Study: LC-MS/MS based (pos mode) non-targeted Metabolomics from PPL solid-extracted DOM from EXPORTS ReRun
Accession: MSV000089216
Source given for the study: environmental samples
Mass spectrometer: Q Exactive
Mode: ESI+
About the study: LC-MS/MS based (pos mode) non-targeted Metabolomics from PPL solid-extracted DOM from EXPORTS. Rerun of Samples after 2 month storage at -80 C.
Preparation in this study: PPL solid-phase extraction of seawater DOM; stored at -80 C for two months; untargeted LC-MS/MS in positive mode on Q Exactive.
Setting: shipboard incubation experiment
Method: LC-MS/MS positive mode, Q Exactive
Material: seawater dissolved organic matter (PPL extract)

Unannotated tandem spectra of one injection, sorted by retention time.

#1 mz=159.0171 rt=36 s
58.9540: 12%
99.9803: 22%
117.9907: 78%
136.0011: 100%
141.0067: 2%
154.0118: 13%
159.0169: 5%

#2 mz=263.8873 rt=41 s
64.0165: 100%
80.9483: 12%
82.9453: 8%
258.8817: 6%

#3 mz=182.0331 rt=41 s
58.9540: 12%
99.9804: 20%
102.0225: 2%
117.9907: 83%
136.0011: 100%
141.0065: 5%
159.0170: 13%

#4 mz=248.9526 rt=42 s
68.9828: 6%
96.9223: 18%
110.0090: 10%
128.0194: 58%
130.0167: 30%
146.0299: 14%
148.0268: 6%
184.9090: 6%
202.9206: 100%
211.9532: 11%
220.9312: 73%
225.9365: 44%
238.9416: 7%
243.9476: 22%

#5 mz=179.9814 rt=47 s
82.0144: 32%
100.0248: 100%
118.0352: 52%
156.9657: 2%
174.9755: 6%
179.9812: 30%

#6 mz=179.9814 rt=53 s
82.0144: 32%
100.0248: 100%
118.0352: 52%
134.0960: 3%
156.9644: 4%
162.0548: 2%
162.0912: 11%
174.9750: 6%
179.9813: 28%

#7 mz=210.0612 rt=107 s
119.0860: 6%
143.0553: 11%
150.0910: 4%
151.1117: 4%
161.0661: 16%
164.0707: 3%
164.1069: 5%
166.0716: 8%
169.0346: 5%
178.0862: 14%
184.0819: 12%
187.0452: 47%
192.1015: 13%
205.0558: 100%

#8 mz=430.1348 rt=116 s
57.0706: 14%
74.0970: 100%
83.0077: 6%
124.0358: 7%
201.0895: 6%
268.1413: 7%
285.1085: 8%
290.8724: 8%
303.3338: 8%
349.0907: 7%

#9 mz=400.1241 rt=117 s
57.0706: 2%
74.0970: 24%
192.0454: 4%
210.0558: 30%
267.1549: 21%
269.1531: 8%
285.1662: 31%
287.1189: 20%
287.1644: 17%
304.1336: 4%
305.1294: 100%
328.1447: 2%
336.1088: 3%

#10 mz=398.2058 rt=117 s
74.0971: 9%
190.0479: 7%
208.0586: 28%
249.1426: 2%
267.1550: 26%
285.1220: 19%
285.1657: 46%
303.1319: 100%

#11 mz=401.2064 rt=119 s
74.0970: 20%
193.0469: 5%
210.0560: 16%
211.0579: 18%
267.1542: 5%
268.1588: 18%
285.1651: 8%
286.1682: 36%
287.1206: 5%
287.1628: 5%
288.1204: 20%
288.1670: 9%
305.1292: 32%
306.1315: 100%

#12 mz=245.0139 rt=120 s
69.0705: 3%
86.0972: 8%
96.0813: 21%
142.0325: 7%
157.1010: 3%
158.0961: 3%
171.0802: 3%
171.1161: 4%
199.0757: 4%
199.1096: 3%
203.9873: 11%
221.9980: 100%
227.0805: 3%
240.0078: 6%

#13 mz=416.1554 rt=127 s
57.0705: 10%
74.0970: 100%
95.0560: 4%
303.3315: 7%
317.0626: 5%
363.1072: 6%

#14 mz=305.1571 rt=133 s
74.0970: 5%
143.0854: 6%
157.1014: 4%
173.0959: 5%
185.0957: 5%
213.0912: 6%
216.1017: 6%
217.0852: 4%
221.2274: 6%
231.1006: 5%
259.1017: 4%
287.1008: 8%
287.1366: 7%
305.1533: 100%

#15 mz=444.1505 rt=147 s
57.0706: 11%
74.0971: 100%
220.2142: 14%
345.0963: 4%
359.6956: 4%
363.1037: 5%
436.2053: 4%

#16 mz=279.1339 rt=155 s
111.0445: 37%
124.0755: 20%
149.0592: 18%
163.0751: 19%
173.0958: 18%
187.0748: 18%
188.1073: 31%
216.1020: 24%
219.0647: 35%
229.0971: 23%
233.0809: 18%
247.1441: 19%
261.1218: 39%
279.1328: 100%

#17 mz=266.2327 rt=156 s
57.0707: 9%
74.0971: 100%
192.1012: 3%
202.0869: 3%
206.0807: 4%
206.1172: 6%
220.0603: 4%
220.0968: 8%
220.1342: 3%
220.1705: 3%
234.1127: 27%
248.0904: 9%
248.1279: 7%
248.2015: 3%

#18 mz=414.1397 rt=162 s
57.0706: 11%
74.0971: 100%
157.1015: 3%
219.2159: 11%
259.1000: 2%
269.1171: 2%
303.3302: 3%
314.1106: 3%
315.1228: 5%
333.0959: 3%
351.1059: 3%

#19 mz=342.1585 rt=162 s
74.0971: 23%
192.9828: 2%
210.9909: 4%
227.0223: 26%
229.0014: 100%
230.9805: 3%
247.0122: 20%
248.9915: 2%
250.1292: 23%
324.1472: 11%
342.1584: 98%

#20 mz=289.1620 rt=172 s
143.0854: 8%
155.0852: 5%
157.1016: 7%
171.1169: 7%
173.0963: 7%
183.0812: 5%
187.0754: 5%
197.0954: 6%
201.0913: 7%
215.1062: 8%
229.1219: 5%
243.1030: 10%
271.1434: 7%
289.1601: 100%

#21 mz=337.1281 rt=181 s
138.0914: 100%
157.1013: 72%
159.0805: 56%
161.0960: 52%
173.0956: 62%
185.0962: 61%
199.1118: 53%
201.0914: 52%
203.1055: 64%
227.1077: 57%
245.1175: 63%
273.1137: 70%
291.1278: 68%
319.1252: 91%

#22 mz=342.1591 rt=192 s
57.0707: 2%
74.0971: 45%
176.1103: 41%
192.9815: 2%
210.9916: 4%
217.9793: 6%
227.0224: 29%
229.0017: 93%
230.9801: 2%
247.0121: 17%
306.1351: 3%
307.1182: 2%
324.1476: 48%
342.1587: 100%

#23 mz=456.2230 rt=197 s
57.0706: 11%
74.0970: 100%
90.9432: 2%
95.0493: 2%
217.9807: 13%
276.8910: 2%
358.7792: 2%

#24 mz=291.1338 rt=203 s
124.0759: 100%
131.0860: 9%
145.1010: 10%
157.1012: 13%
168.0658: 13%
173.0957: 11%
185.0963: 13%
199.1116: 11%
203.1057: 10%
227.1070: 9%
245.1291: 90%
246.1128: 9%
273.1209: 11%
291.1324: 62%

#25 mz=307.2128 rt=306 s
58.0659: 10%
95.0862: 9%
127.0997: 11%
138.0914: 6%
145.1013: 7%
153.1021: 6%
154.1098: 13%
173.0961: 6%
187.1115: 6%
201.1268: 6%
215.1081: 7%
243.1372: 7%
289.1428: 6%
307.2124: 100%

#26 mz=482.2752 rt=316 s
57.0705: 10%
74.0971: 100%
218.1655: 10%
303.3354: 2%

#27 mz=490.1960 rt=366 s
57.0706: 10%
73.0474: 14%
74.0971: 100%
91.0581: 22%
217.9534: 12%
217.9802: 9%
250.1297: 13%
303.3365: 4%
324.1457: 4%
324.9863: 5%
342.9968: 7%
359.0284: 14%
472.1808: 5%
490.1963: 34%

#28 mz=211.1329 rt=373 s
69.0705: 10%
71.0498: 18%
95.0859: 9%
107.0859: 11%
111.0445: 22%
123.0807: 100%
123.1168: 8%
125.0960: 15%
141.0910: 8%
151.1117: 40%
153.0910: 88%
165.1274: 20%
193.1211: 12%
211.1310: 76%

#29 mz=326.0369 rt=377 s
74.0971: 13%
208.9663: 7%
222.9820: 14%
245.0019: 31%
247.0177: 52%
249.0343: 11%
263.0125: 56%
265.0284: 92%
267.0440: 16%
285.0106: 19%
285.0543: 91%
303.0207: 100%
321.0311: 14%
326.0367: 7%

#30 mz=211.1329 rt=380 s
71.0496: 14%
95.0860: 14%
107.0857: 13%
111.0444: 16%
123.0807: 100%
125.0962: 17%
151.1116: 18%
153.0912: 77%
155.0854: 10%
165.1276: 17%
169.1019: 10%
183.1171: 14%
193.1219: 11%
211.1302: 74%

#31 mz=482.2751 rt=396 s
57.0707: 11%
74.0971: 100%

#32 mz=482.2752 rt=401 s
57.0707: 10%
74.0970: 100%
119.0862: 2%

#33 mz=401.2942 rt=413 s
74.0971: 100%
81.0704: 4%
82.1110: 3%
93.0701: 3%
95.0494: 3%
115.8958: 3%
155.0834: 4%
183.1617: 8%
195.1157: 3%
215.1057: 3%
227.1056: 4%
248.2014: 4%
288.0056: 4%
355.1891: 5%

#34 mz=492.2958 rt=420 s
57.0706: 12%
74.0971: 100%
197.0199: 2%
218.1080: 13%
303.3438: 4%

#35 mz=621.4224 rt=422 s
67.8795: 3%
74.0970: 100%
147.1855: 7%
183.1621: 40%
185.1589: 8%
217.9833: 22%
227.0810: 3%
267.9720: 3%
303.3363: 6%
322.9278: 3%
605.9551: 4%

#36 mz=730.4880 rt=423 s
54.0826: 4%
54.9225: 5%
74.0971: 100%
142.0443: 5%
147.1857: 13%
166.0542: 5%
183.1622: 81%
185.1587: 13%
218.7621: 27%
303.3192: 5%

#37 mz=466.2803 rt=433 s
57.0706: 13%
74.0971: 100%
315.7568: 2%

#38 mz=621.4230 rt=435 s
74.0971: 100%
147.1855: 10%
183.1624: 39%
185.1592: 10%
273.1615: 4%
302.7969: 3%
303.3366: 5%
307.8686: 5%
359.3200: 4%
586.8359: 4%

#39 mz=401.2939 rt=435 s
57.0708: 5%
74.0971: 100%
81.0707: 3%
145.1010: 3%
147.1853: 3%
159.1169: 3%
183.1624: 10%
187.1127: 3%
193.0482: 3%
197.0976: 3%
217.7751: 5%
217.8003: 14%
303.3247: 3%
319.1703: 3%

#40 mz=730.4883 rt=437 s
74.0971: 100%
147.1857: 14%
177.1114: 4%
183.1624: 89%
185.1590: 13%
225.9936: 4%
303.3341: 5%
364.1413: 5%
519.4849: 5%
567.4276: 4%
614.9871: 4%

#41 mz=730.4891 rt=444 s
74.0971: 100%
147.1857: 11%
156.8159: 3%
183.1627: 83%
185.0609: 3%
185.1592: 15%
219.9014: 15%
260.7975: 3%
292.2287: 6%
303.3239: 4%
553.8904: 3%

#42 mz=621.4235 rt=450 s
57.0706: 5%
74.0971: 100%
75.1003: 4%
81.9166: 3%
137.9074: 3%
147.1855: 10%
183.1624: 46%
185.1594: 11%
303.3343: 4%
462.5049: 4%

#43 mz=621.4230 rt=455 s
74.0970: 100%
147.1852: 8%
183.1625: 33%
185.1589: 8%
303.3361: 7%
519.1681: 4%

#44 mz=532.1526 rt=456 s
57.0706: 10%
74.0971: 100%
194.1998: 3%
212.0588: 3%
299.7926: 3%
303.3307: 4%
400.9861: 12%
402.9630: 19%
418.9951: 53%
516.9698: 3%
532.1531: 43%

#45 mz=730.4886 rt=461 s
74.0971: 100%
118.9843: 4%
147.1849: 6%
183.1625: 74%
185.1592: 15%
217.0331: 32%
217.0586: 5%
257.9423: 4%
292.2270: 5%
303.3230: 8%
365.4299: 4%
429.5169: 4%

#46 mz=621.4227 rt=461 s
74.0970: 100%
81.0701: 3%
147.1857: 6%
183.1621: 56%
185.1590: 10%
217.8087: 29%
268.1488: 4%
303.3297: 7%
307.6981: 4%
613.5565: 4%

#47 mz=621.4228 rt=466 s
74.0971: 100%
147.1855: 10%
183.1624: 46%
185.1589: 10%
218.0303: 21%
253.8933: 3%
303.3366: 4%
400.6961: 4%
457.1914: 3%
526.7726: 3%

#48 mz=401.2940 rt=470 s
57.0705: 4%
74.0971: 100%
81.0700: 3%
95.0863: 3%
147.1858: 3%
183.1626: 10%
218.1171: 5%
218.1428: 10%

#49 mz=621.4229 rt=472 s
71.9470: 3%
74.0971: 100%
135.0819: 2%
136.9376: 2%
136.9492: 3%
147.1855: 8%
156.1535: 2%
183.1625: 42%
185.1593: 11%
197.9931: 3%
222.8577: 7%
553.2469: 3%

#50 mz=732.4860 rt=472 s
53.9020: 4%
74.0971: 100%
147.1856: 11%
183.1623: 52%
183.9904: 3%
184.1650: 5%
185.1594: 32%
218.2481: 7%
218.2739: 14%
245.1288: 4%
292.2259: 4%
303.3441: 4%
312.1516: 4%
524.1441: 4%

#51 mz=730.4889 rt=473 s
57.9572: 3%
74.0971: 100%
85.9026: 3%
147.1855: 13%
183.1625: 76%
185.1595: 16%
292.2262: 6%
401.2979: 3%

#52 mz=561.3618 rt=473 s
74.0970: 21%
75.1001: 3%
84.9501: 3%
217.8512: 2%
217.8717: 23%
303.3331: 4%
442.3637: 3%
561.3613: 100%

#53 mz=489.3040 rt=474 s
57.0706: 4%
74.0972: 25%
99.0359: 4%
114.1467: 4%
221.7505: 13%
429.2769: 5%
489.3041: 100%

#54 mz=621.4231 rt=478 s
74.0971: 100%
127.0277: 4%
147.1856: 10%
183.1623: 45%
183.8133: 3%
185.1592: 13%
219.9273: 11%
326.1703: 4%
478.7711: 4%
558.2105: 4%

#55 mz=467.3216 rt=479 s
57.0706: 6%
59.0499: 13%
74.0972: 55%
75.1005: 10%
101.0602: 100%
266.1610: 6%

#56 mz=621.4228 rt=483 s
74.0971: 100%
128.0456: 3%
131.1607: 3%
147.1854: 10%
167.0359: 3%
180.7842: 3%
183.1622: 51%
185.1592: 19%
220.9931: 4%
221.7939: 9%
224.0798: 3%
270.0570: 3%

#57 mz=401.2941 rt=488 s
57.0705: 4%
74.0971: 100%
95.0862: 2%
147.1852: 3%
157.1005: 3%
183.1627: 10%
219.0832: 12%
229.1255: 2%
355.2075: 8%

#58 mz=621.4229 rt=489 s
74.0971: 100%
75.1000: 3%
147.1859: 8%
183.1625: 44%
185.1593: 10%
235.9516: 3%
236.8093: 3%
303.3369: 6%
621.4193: 28%

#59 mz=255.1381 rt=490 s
57.0705: 11%
95.0865: 7%
107.0858: 11%
109.1015: 8%
121.1012: 7%
167.0849: 6%
176.0834: 7%
195.1176: 8%
195.1382: 15%
209.1330: 13%
213.1271: 6%
226.9698: 9%
237.1862: 7%
255.1369: 100%

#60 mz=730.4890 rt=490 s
74.0971: 100%
137.0520: 3%
147.1856: 12%
183.1623: 83%
185.1598: 18%
196.8778: 3%
202.0168: 3%
292.2258: 5%
293.1301: 3%

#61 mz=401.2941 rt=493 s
57.0707: 5%
74.0971: 100%
183.1622: 10%
194.1554: 3%
218.7707: 14%
303.3284: 3%
382.0387: 3%

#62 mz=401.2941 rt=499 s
74.0971: 100%
75.1006: 2%
147.1859: 4%
169.1010: 2%
183.1623: 11%
218.2576: 11%
233.0259: 2%
238.1089: 2%

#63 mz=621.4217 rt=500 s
74.0971: 100%
147.1856: 8%
183.1623: 46%
185.1600: 11%
356.6884: 3%
494.5884: 3%
621.4188: 97%

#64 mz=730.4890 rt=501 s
74.0971: 100%
147.1858: 10%
176.0002: 3%
183.1625: 69%
185.1593: 16%
217.9917: 6%
218.0173: 13%
262.2282: 3%
292.2301: 5%
303.3425: 5%
394.9276: 3%
637.9569: 3%

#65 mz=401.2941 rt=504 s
57.0705: 4%
67.0553: 2%
74.0971: 100%
95.0862: 2%
107.0854: 3%
147.1855: 3%
183.1620: 10%
218.8002: 13%
303.3387: 2%

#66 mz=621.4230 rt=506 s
57.0706: 3%
74.0971: 100%
133.1471: 3%
147.1854: 6%
174.1276: 3%
183.1625: 54%
185.1600: 13%
221.0634: 5%
299.7827: 3%
308.3077: 3%
348.9002: 3%
396.7382: 3%
621.4237: 15%

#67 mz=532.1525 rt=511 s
57.0707: 9%
65.9886: 6%
74.0971: 100%
119.9879: 5%
169.0325: 5%
303.3213: 6%
309.9055: 5%
400.9851: 17%
402.9649: 16%
418.9946: 52%
427.1933: 5%
532.1534: 61%

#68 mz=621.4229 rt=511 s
57.0707: 3%
74.0971: 100%
147.1853: 10%
183.1624: 46%
185.1592: 11%
218.2699: 6%
303.3255: 6%
621.4163: 9%

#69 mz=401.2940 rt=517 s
62.0544: 3%
74.0970: 100%
183.1620: 12%
189.1273: 3%
217.0390: 24%
303.3346: 7%

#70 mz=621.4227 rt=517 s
74.0970: 100%
94.1002: 3%
100.1154: 4%
147.1857: 8%
149.9437: 3%
153.1272: 4%
180.8144: 3%
183.1624: 45%
185.1590: 15%
222.8090: 10%
253.8671: 3%
281.8648: 3%
390.0865: 4%
405.7532: 4%

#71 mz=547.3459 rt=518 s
57.0707: 5%
70.9396: 5%
74.0970: 38%
97.0868: 7%
121.1008: 5%
470.4306: 6%
485.2783: 6%
547.3441: 100%

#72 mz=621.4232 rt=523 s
74.0971: 100%
147.1852: 10%
183.1626: 52%
185.1596: 15%
219.1403: 20%
300.8608: 4%
616.2333: 4%

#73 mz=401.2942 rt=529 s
74.0970: 100%
147.1860: 6%
183.1622: 9%
206.2131: 3%
217.0183: 15%
217.0451: 13%
256.0429: 4%
303.3410: 6%
396.9421: 3%

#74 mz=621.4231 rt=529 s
57.0704: 4%
67.0355: 5%
74.0971: 100%
114.0066: 4%
147.1854: 5%
183.1623: 56%
185.1587: 13%
223.2411: 6%
223.2621: 6%

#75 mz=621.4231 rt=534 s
74.0971: 100%
147.1857: 9%
183.1625: 44%
185.1592: 13%
201.0279: 3%
211.8573: 3%
341.7761: 3%

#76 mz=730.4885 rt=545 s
57.0705: 3%
74.0970: 100%
147.1856: 12%
183.1621: 81%
185.1594: 14%
217.0091: 8%
217.0353: 18%
268.1198: 3%
292.2290: 5%
303.3337: 6%
403.2915: 3%

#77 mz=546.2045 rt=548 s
57.0706: 11%
73.0473: 14%
74.0971: 100%
91.0577: 14%
112.8670: 6%
344.9738: 10%
457.6941: 5%
546.2047: 23%

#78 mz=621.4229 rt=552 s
55.9800: 3%
74.0970: 100%
130.8505: 3%
147.1855: 7%
183.1625: 48%
185.1591: 11%
222.7958: 4%
222.8174: 5%
292.1420: 3%
340.0997: 3%
470.0392: 3%
580.5794: 3%

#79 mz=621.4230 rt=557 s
74.0971: 100%
147.1863: 6%
183.1625: 45%
185.1592: 12%
199.1176: 2%
217.1680: 20%
303.3165: 4%
378.0017: 3%
539.1547: 3%

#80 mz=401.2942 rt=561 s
57.0705: 3%
74.0970: 100%
82.9866: 3%
107.0855: 3%
147.1864: 4%
183.1624: 11%
264.8168: 3%
265.2905: 3%
343.1319: 10%

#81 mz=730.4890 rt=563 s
59.0497: 5%
74.0971: 100%
84.9979: 3%
98.0015: 3%
147.1855: 13%
183.1624: 84%
185.1593: 19%
217.0213: 29%
292.2272: 4%
303.3404: 4%
375.0573: 3%
422.8567: 3%

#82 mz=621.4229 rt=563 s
74.0971: 100%
147.1852: 7%
183.1622: 40%
185.1594: 12%
223.0915: 7%
380.4271: 3%

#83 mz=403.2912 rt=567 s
55.0434: 3%
57.0704: 4%
58.9240: 3%
74.0971: 100%
83.0859: 4%
183.1621: 7%
221.0338: 12%
343.1294: 7%
375.1696: 27%
398.1818: 17%

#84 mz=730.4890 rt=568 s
59.0499: 4%
65.0590: 3%
74.0970: 100%
147.1856: 11%
183.1623: 74%
185.1590: 14%
217.0258: 23%
292.2275: 3%
303.3132: 4%
303.3456: 4%
401.2963: 3%
433.7013: 3%
446.5130: 3%
460.4152: 3%

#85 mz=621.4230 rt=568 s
74.0970: 100%
95.1092: 3%
147.1851: 12%
183.1623: 50%
185.1590: 14%
205.2369: 3%
309.2847: 3%
413.3484: 3%
442.4936: 3%
556.2047: 3%
579.6607: 3%

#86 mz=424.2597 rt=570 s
57.0706: 14%
74.0971: 100%
89.0599: 9%
98.1333: 4%
98.9537: 4%
222.1033: 13%
377.8666: 4%

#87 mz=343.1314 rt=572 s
61.0834: 4%
69.0706: 5%
74.0970: 10%
81.0705: 6%
127.0588: 4%
237.1653: 5%
239.2136: 5%
303.3058: 4%
316.9151: 4%
343.1310: 100%

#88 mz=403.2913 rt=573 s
57.0706: 8%
74.0970: 100%
119.0865: 5%
219.0846: 14%
343.1308: 11%
356.9708: 4%
375.1691: 35%
398.1827: 19%

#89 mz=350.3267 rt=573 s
57.0705: 15%
74.0971: 100%
80.9484: 7%
83.0864: 3%
95.0857: 3%
219.1829: 13%
338.2572: 3%

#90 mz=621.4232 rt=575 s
50.9013: 3%
74.0971: 100%
91.9856: 3%
111.8729: 4%
147.1856: 9%
183.1625: 51%
185.1593: 16%
224.8165: 7%

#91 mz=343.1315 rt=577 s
74.0969: 18%
95.0164: 6%
95.0859: 7%
100.9177: 6%
131.0491: 9%
131.0851: 6%
135.0809: 6%
175.8645: 5%
240.2333: 6%
303.3317: 6%
343.1304: 100%
